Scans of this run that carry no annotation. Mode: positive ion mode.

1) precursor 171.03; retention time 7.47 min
- small: 78.9973, 102.0131
- large: 97.0077, 120.0237, 130.0081, 148.0187

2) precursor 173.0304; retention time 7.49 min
- small: 99.0033, 132.0036, 173.0303
- large: 122.0193, 150.0143

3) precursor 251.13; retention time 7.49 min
- small: 194.9664, 240.9720
- large: 178.9715, 222.9616

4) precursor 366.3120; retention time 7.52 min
- small: 97.0650, 125.0965, 196.1701, 331.1536, 331.1915, 343.1137, 349.1653, 349.2881
- large: 154.1230, 366.3129

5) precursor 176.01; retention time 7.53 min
- small: 78.9973, 148.0187, 158.0032, 166.0293, 176.0137
- large: 97.0078, 106.9921, 125.0027

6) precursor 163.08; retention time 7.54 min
- small: 95.0493, 122.0194, 138.0344, 139.9865
- large: 105.0337, 140.0300

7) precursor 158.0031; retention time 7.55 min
- small: 78.9972
- large: 97.0076, 106.9919, 125.0025

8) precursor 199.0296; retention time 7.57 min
- small: 78.9972, 97.0076, 148.0185
- large: 106.9919, 125.0025, 158.0030, 176.0135

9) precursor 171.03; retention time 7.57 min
- small: 78.9973, 102.0131
- large: 97.0078, 120.0237, 130.0081, 148.0187

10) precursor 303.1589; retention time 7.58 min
- small: 205.0865, 217.0868, 225.1281, 267.1382
- large: 180.1023, 187.0757, 243.1381, 247.0968, 285.1487, 303.1587

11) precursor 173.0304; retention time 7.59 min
- small: 99.0034, 132.0037, 173.0303
- large: 122.0194, 150.0143

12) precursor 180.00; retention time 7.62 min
- small: 97.9915, 116.0020, 134.1049, 162.1004, 174.9982
- large: 156.9871, 174.9851

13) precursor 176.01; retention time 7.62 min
- small: 78.9973, 130.0080, 148.0186, 158.0031, 166.0293, 176.0136
- large: 97.0077, 106.9921, 125.0026

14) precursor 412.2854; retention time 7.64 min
- small: 81.0575, 94.0653, 190.1231, 378.9286, 394.2747
- large: 96.0810, 412.2861

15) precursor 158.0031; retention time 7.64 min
- small: 78.9972
- large: 97.0076, 106.9919, 125.0025

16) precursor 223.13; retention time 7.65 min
- small: 166.9715, 176.9809, 194.9663, 196.9819, 199.9968
- large: 178.9714

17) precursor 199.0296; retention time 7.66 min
- small: 78.9972, 97.0077, 148.0186
- large: 106.9920, 125.0025, 158.0030, 176.0135

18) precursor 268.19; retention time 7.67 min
- small: 86.0352, 142.0973, 149.0388, 216.9686, 219.1182, 244.9450, 245.0979, 250.1806
- large: 201.1068, 268.1876

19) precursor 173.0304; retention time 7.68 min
- small: 99.0033, 132.0036, 173.0303
- large: 122.0193, 150.0143

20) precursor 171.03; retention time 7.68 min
- small: 78.9973, 102.0131
- large: 97.0078, 120.0237, 130.0081, 148.0187

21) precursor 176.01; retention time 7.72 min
- small: 78.9972, 148.0186, 158.0031, 166.0293, 176.0136
- large: 97.0077, 106.9920, 125.0026

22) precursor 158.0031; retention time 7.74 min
- small: 78.9972
- large: 97.0076, 106.9919, 125.0025

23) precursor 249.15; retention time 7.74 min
- small: 107.0857, 111.0443, 121.1013, 123.0442, 184.9693, 189.0914
- large: 137.0599, 151.0757, 231.1384, 249.1487

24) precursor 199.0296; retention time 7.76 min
- small: 78.9972, 97.0076, 148.0185
- large: 106.9919, 125.0025, 158.0030, 176.0135

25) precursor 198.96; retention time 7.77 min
- small: 78.9973, 97.0078
- large: 106.9921, 125.0027, 158.0031, 176.0137

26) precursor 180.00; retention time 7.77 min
- small: 97.9916, 116.0021, 180.0026
- large: 156.9871, 174.9852

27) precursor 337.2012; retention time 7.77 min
- small: 97.0285, 175.1121, 189.1274, 207.1383, 217.1230, 305.1728, 319.1902
- large: 151.0757, 235.1334, 337.2003

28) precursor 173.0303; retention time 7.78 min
- small: 99.0033, 132.0036, 173.0303
- large: 122.0193, 150.0143

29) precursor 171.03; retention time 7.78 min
- small: 78.9973, 102.0131
- large: 97.0078, 120.0238, 130.0081, 148.0187

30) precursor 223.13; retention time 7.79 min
- small: 166.9715, 176.9809, 194.9663, 196.9820, 199.9968
- large: 178.9715

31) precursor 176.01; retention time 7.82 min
- small: 78.9972, 130.0080, 148.0186, 158.0031, 166.0293, 176.0136
- large: 97.0077, 106.9920, 125.0026

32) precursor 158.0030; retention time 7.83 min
- small: 78.9972
- large: 97.0076, 106.9919, 125.0024

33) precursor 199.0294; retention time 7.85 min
- small: 78.9971, 97.0076, 148.0184
- large: 106.9919, 125.0024, 158.0029, 176.0133

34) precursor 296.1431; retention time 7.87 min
- small: 155.1069, 187.1483, 233.1544, 244.9482, 261.1484, 272.9421, 273.1277, 296.1446
- large: 279.1591, 291.1382

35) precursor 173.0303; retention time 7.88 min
- small: 99.0033, 132.0036, 173.0301
- large: 122.0192, 150.0142

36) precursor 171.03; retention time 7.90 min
- small: 78.9972, 102.0130
- large: 97.0077, 120.0237, 130.0080, 148.0186

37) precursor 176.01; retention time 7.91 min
- small: 78.9972, 130.0080, 148.0186, 158.0031, 166.0292, 176.0135
- large: 97.0077, 106.9920, 125.0026

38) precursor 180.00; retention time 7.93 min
- small: 97.9915, 116.0021, 174.9980, 180.0031
- large: 156.9870, 174.9850

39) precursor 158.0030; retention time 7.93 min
- small: 78.9972
- large: 97.0076, 106.9919, 125.0025

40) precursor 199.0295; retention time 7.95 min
- small: 78.9972, 97.0076, 148.0185
- large: 106.9919, 125.0025, 158.0029, 176.0134

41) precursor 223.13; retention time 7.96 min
- small: 176.9808, 178.9713, 194.9662
- large: 149.0235

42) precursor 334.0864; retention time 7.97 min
- small: 97.0078, 105.0335, 183.0236, 311.0701
- large: 201.0341, 211.0185, 229.0291, 255.0082, 267.0808, 285.0913

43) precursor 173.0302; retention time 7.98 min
- small: 99.0032, 132.0035, 173.0301
- large: 122.0192, 150.0142

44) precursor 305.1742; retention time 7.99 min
- small: 151.0756, 175.0755, 205.1231, 231.1375, 241.1591, 245.1539, 259.1697, 287.1030
- large: 287.1632, 305.1734

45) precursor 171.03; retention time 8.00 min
- small: 78.9972, 102.0130
- large: 97.0077, 120.0236, 130.0080, 148.0185

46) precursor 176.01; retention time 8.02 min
- small: 78.9972, 97.0077, 130.0079, 148.0186, 158.0031, 166.0292, 176.0135
- large: 106.9920, 125.0026

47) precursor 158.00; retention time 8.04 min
- small: 78.9972
- large: 97.0076, 106.9919, 125.0024

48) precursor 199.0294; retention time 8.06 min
- small: 78.9971, 97.0076, 148.0185
- large: 106.9919, 125.0024, 158.0029, 176.0134

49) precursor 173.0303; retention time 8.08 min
- small: 99.0033, 132.0036, 173.0302
- large: 122.0192, 150.0142

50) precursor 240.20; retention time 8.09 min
- small: 163.1487, 186.9780, 196.9619, 198.9574, 214.9724, 234.9789, 240.1961
- large: 188.9733, 206.9839, 216.9684

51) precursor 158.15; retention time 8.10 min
- small: 78.9971, 158.1539
- large: 97.0076, 106.9918, 125.0024

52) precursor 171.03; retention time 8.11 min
- small: 78.9973, 102.0131
- large: 97.0077, 120.0237, 130.0080, 148.0186

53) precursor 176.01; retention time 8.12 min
- small: 78.9972, 130.0080, 148.0186, 158.0031, 166.0293, 176.0136
- large: 97.0077, 106.9920, 125.0026

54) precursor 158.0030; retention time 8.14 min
- small: 78.9972
- large: 97.0076, 106.9919, 125.0024

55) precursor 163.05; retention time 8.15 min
- small: 122.0193, 138.0343, 139.9865
- large: 140.0299, 163.0461

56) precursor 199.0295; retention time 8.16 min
- small: 78.9971, 97.0076, 148.0184
- large: 106.9919, 125.0024, 158.0029, 176.0133

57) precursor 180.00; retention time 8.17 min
- small: 97.9915, 116.0020, 180.0029
- large: 156.9870, 174.9851

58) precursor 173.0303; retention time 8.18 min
- small: 99.0032, 132.0035, 173.0301
- large: 122.0192, 150.0142

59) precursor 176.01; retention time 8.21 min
- small: 78.9972, 130.0079, 148.0186, 158.0030, 166.0292, 176.0135
- large: 97.0077, 106.9920, 125.0026

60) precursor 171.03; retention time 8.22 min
- small: 78.9973, 102.0131
- large: 97.0077, 120.0237, 130.0081, 148.0186

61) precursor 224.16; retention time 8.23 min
- small: 113.9638, 141.9589, 159.9696, 177.9567, 178.9715, 200.9729
- large: 155.9751, 164.1071, 179.9749, 206.1543

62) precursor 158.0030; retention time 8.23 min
- small: 78.9972
- large: 97.0076, 106.9919, 125.0024

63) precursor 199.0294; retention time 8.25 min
- small: 78.9971, 97.0076, 148.0184
- large: 106.9919, 125.0024, 158.0029, 176.0133

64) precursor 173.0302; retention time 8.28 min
- small: 99.0033, 132.0036, 173.0302
- large: 122.0193, 150.0142

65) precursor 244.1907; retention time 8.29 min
- small: 81.0700, 83.0859, 95.0855, 107.0857, 135.1171, 166.1593, 167.1436, 191.1799
- large: 149.1327, 212.1649

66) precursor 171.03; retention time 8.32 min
- small: 78.9972, 102.0130
- large: 97.0077, 120.0237, 130.0080, 148.0185

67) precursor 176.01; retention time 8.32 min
- small: 78.9972, 130.0079, 148.0186, 158.0030, 166.0292, 176.0135
- large: 97.0077, 106.9920, 125.0026

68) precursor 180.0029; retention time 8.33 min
- small: 97.9915, 116.0021, 174.9980, 180.0026
- large: 156.9870, 174.9850

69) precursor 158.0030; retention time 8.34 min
- small: 78.9972
- large: 97.0076, 106.9919, 125.0024

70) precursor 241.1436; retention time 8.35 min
- large: 107.0856, 121.1013, 125.0962, 135.1169, 163.1120, 205.1226, 212.9325, 222.9614, 223.1331, 241.1433

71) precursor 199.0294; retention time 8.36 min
- small: 78.9971, 97.0076, 148.0184
- large: 106.9919, 125.0024, 158.0028, 176.0133

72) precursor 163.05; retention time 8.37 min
- small: 122.0193, 138.0343, 139.9863
- large: 140.0299, 163.0460

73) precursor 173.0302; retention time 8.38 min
- small: 99.0032, 132.0035, 173.0300
- large: 122.0192, 150.0141

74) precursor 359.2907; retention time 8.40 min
- small: 116.0707, 256.2274, 323.2696, 341.2800, 359.2900
- large: 115.0867

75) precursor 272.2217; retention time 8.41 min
- small: 81.0703, 83.0858, 85.1014, 95.0856, 109.1015, 183.1745, 200.2011, 255.1953
- large: 90.0551, 272.2197

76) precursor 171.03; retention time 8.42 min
- small: 78.9973, 102.0130
- large: 97.0077, 120.0237, 130.0080, 148.0186

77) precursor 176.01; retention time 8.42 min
- small: 78.9972, 130.0079, 148.0186, 158.0030, 166.0292, 176.0135
- large: 97.0077, 106.9920, 125.0026

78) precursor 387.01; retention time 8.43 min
- small: 81.0701, 107.0858, 109.0651, 121.1013, 123.0800, 135.0802, 147.0802, 161.0966, 185.0970
- large: 387.0070

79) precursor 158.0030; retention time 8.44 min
- small: 78.9972
- large: 97.0076, 106.9919, 125.0025

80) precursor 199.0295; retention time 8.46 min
- small: 78.9971, 97.0076, 148.0184
- large: 106.9919, 125.0024, 158.0029, 176.0133

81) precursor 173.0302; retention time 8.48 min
- small: 99.0032, 132.0035, 173.0301
- large: 122.0192, 150.0142

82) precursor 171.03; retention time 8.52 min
- small: 78.9973, 102.0130
- large: 97.0077, 120.0237, 130.0080, 148.0186

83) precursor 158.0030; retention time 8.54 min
- small: 78.9972
- large: 97.0076, 106.9919, 125.0024

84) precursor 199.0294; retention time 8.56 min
- small: 78.9971, 97.0076, 148.0184
- large: 106.9919, 125.0024, 158.0028, 176.0133

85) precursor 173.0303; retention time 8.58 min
- small: 99.0032, 132.0035, 173.0301
- large: 122.0192, 150.0141

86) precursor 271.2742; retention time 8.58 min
- small: 254.2480
- large: 240.2325, 271.2744

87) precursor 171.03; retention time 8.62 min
- small: 78.9972, 102.0130
- large: 97.0077, 120.0236, 130.0080, 148.0185

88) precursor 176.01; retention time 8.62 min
- small: 78.9972, 130.0079, 138.0342, 148.0185, 158.0030, 166.0292, 176.0135
- large: 97.0077, 106.9920, 125.0026

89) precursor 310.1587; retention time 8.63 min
- small: 222.9619, 250.9558, 269.1334, 275.1646, 286.9319, 287.1437, 293.2107, 310.1619
- large: 305.1537

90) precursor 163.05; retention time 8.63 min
- small: 122.0193, 138.0343, 139.9862
- large: 140.0299, 163.0460

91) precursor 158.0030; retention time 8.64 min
- small: 78.9972
- large: 97.0076, 106.9919, 125.0024

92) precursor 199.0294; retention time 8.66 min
- small: 78.9971, 97.0076, 148.0184, 176.0133
- large: 106.9919, 125.0024, 158.0029

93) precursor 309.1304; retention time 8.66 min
- small: 93.0701, 95.0857, 107.0856, 109.1016, 119.0857, 123.0808, 133.1013, 263.1065, 291.1944
- large: 309.1310

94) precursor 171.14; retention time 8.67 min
- small: 78.9973, 102.0130
- large: 97.0077, 120.0237, 130.0080, 148.0186

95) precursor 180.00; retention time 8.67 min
- small: 97.9915, 116.0021, 124.0759, 134.0124, 137.0837, 174.9980, 180.0033
- large: 156.9870, 174.9851

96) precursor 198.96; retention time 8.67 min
- small: 78.9972, 97.0076
- large: 106.9919, 125.0025, 158.0030, 176.0135

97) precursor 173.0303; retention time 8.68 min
- small: 99.0032, 132.0035, 173.0301
- large: 122.0192, 150.0141

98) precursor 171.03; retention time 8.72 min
- small: 78.9973, 102.0131
- large: 97.0077, 120.0237, 130.0080, 148.0186

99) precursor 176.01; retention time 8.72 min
- small: 78.9973, 130.0080, 138.0342, 148.0186, 158.0031, 166.0293, 176.0136
- large: 97.0077, 106.9920, 125.0026

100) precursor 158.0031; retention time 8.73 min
- small: 78.9972
- large: 97.0076, 106.9919, 125.0025

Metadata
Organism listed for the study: Pseudonitzschia
Instrument: Q-Exactive
Study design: Untargeted metabolomics of dissolved organic matter from cultures of five Pseudo-nitzschia species and from coastal seawater samples. Cultures were sampled as filtered (DOM) or unfiltered material, alongside culture medium and procedure blanks.
Preparation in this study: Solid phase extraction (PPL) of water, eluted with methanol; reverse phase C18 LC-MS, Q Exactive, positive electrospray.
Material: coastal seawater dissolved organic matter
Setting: coastal seawater site
Extract: unfiltered
Dataset: Pseudonitzschia Metabolomes
Tags: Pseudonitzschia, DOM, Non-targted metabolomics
